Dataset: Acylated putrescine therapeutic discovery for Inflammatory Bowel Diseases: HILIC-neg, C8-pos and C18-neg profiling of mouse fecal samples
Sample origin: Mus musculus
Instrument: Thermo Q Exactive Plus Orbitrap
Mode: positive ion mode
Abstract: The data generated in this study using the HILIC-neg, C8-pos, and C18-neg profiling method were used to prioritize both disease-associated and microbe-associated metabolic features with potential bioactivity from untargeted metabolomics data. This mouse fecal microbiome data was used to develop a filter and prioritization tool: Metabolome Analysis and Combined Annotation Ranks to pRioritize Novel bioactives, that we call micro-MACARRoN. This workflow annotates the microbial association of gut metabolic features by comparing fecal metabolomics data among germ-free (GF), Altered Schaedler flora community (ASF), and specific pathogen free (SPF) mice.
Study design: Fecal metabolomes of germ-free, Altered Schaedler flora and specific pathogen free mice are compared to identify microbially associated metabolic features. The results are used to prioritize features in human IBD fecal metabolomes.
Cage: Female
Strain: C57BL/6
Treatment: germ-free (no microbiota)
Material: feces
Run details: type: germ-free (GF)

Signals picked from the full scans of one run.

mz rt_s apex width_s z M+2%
594.542 563 4.0e5 3 1 -
585.500 563 5.2e5 4 1 -
800.616 563 4.3e5 5 1 -
599.501 563 3.5e5 3 1 -
657.506 563 3.2e5 3 1 -
579.535 564 8.3e5 4 - -
596.561 564 4.6e5 4 1 -
858.702 564 3.1e5 4 1 22
601.517 564 9.7e5 3 1 -
360.323 564 1.3e6 4 1 -
600.555 564 4.7e5 6 - -
237.075 564 5.1e5 5 - -
568.566 564 3.7e5 4 1 -
605.511 564 3.5e5 4 1 -
634.540 566 7.8e5 2 - -
502.316 566 5.3e5 3 - -
596.596 566 3.0e5 6 - -
844.686 566 4.0e5 4 1 -
605.539 567 1.0e6 4 1 -
502.316 567 4.4e5 3 - -
694.633 567 4.1e5 4 - -
958.879 567 3.6e5 3 1 -
696.593 567 3.3e5 5 1 -
720.648 567 3.4e5 5 - -
545.508 567 1.1e6 3 1 10
816.691 568 1.3e6 3 1 13
679.597 568 1.2e6 5 1 -
705.496 568 9.1e5 4 1 -
688.586 568 1.5e6 3 1 14
711.513 568 6.1e5 5 1 -
773.485 568 4.3e5 4 1 -
838.672 568 3.4e5 4 - -
337.273 569 1.8e6 3 1 -
594.581 569 9.9e5 3 1 -
642.584 569 9.8e5 5 1 23
693.542 569 5.3e5 5 - -
682.576 569 5.2e5 4 - -
655.595 569 3.6e5 5 - -
802.676 569 4.1e5 3 1 -
640.621 569 1.2e6 4 1 12
677.468 570 3.8e5 3 1 -
661.504 570 5.6e5 7 - -
679.569 570 5.1e5 4 - -
279.231 570 4.2e5 6 - -
593.598 570 6.5e5 3 1 -
678.566 571 1.0e6 4 - -
634.540 571 5.5e5 1 - -
684.202 571 1.8e6 4 1 46
502.316 571 4.8e5 1 - -
670.634 572 4.5e5 4 1 -
730.574 572 7.7e5 4 - -
626.572 572 1.5e6 4 1 -
631.527 573 1.2e6 3 1 11
628.552 573 7.1e5 4 - -
731.577 573 3.5e5 4 - -
502.316 573 3.0e5 2 - -
684.649 573 6.3e5 4 1 -
577.517 573 3.0e5 5 - -
666.637 573 3.4e5 5 1 14
678.602 574 1.6e6 4 - -
685.516 574 9.7e5 4 1 -
629.552 574 5.5e5 4 1 -
502.316 574 8.0e5 1 1 -
679.430 575 5.7e5 4 1 -
682.633 575 4.8e5 3 1 -
485.289 576 3.1e5 2 - -
636.556 576 1.1e6 1 1 -
502.316 576 6.5e5 1 - -
610.540 576 5.7e5 1 1 -
634.539 576 5.3e5 1 1 -
650.644 577 4.5e5 3 1 -
808.664 577 3.1e5 4 - -
704.582 577 1.8e6 3 1 11
635.501 577 1.4e6 6 1 12
709.537 577 8.8e5 4 1 14
313.273 578 1.2e6 7 - -
787.668 578 1.2e6 4 1 -
341.304 578 1.1e6 5 - -
832.609 578 5.3e5 5 - -
597.545 578 4.6e5 5 1 -
636.556 578 1.3e6 1 1 -
610.540 578 7.5e5 1 1 -
502.316 578 6.7e5 1 - -
634.540 578 6.6e5 1 1 -
580.602 579 3.0e5 3 1 -
636.556 580 1.3e6 1 1 -
502.316 580 1.2e6 1 1 -
654.567 580 1.0e6 4 1 9
830.708 580 7.4e5 4 1 18
634.540 580 7.0e5 1 1 -
610.541 580 6.4e5 1 1 -
601.517 580 4.8e5 4 1 -
852.689 580 9.5e5 4 1 20
659.522 580 4.1e5 3 1 -
813.684 581 1.4e6 4 1 16
657.543 581 1.5e6 5 1 10
603.532 581 7.0e5 4 1 -
654.639 582 5.5e5 4 1 -
676.621 582 4.8e5 3 1 -
882.700 583 4.8e5 5 1 -
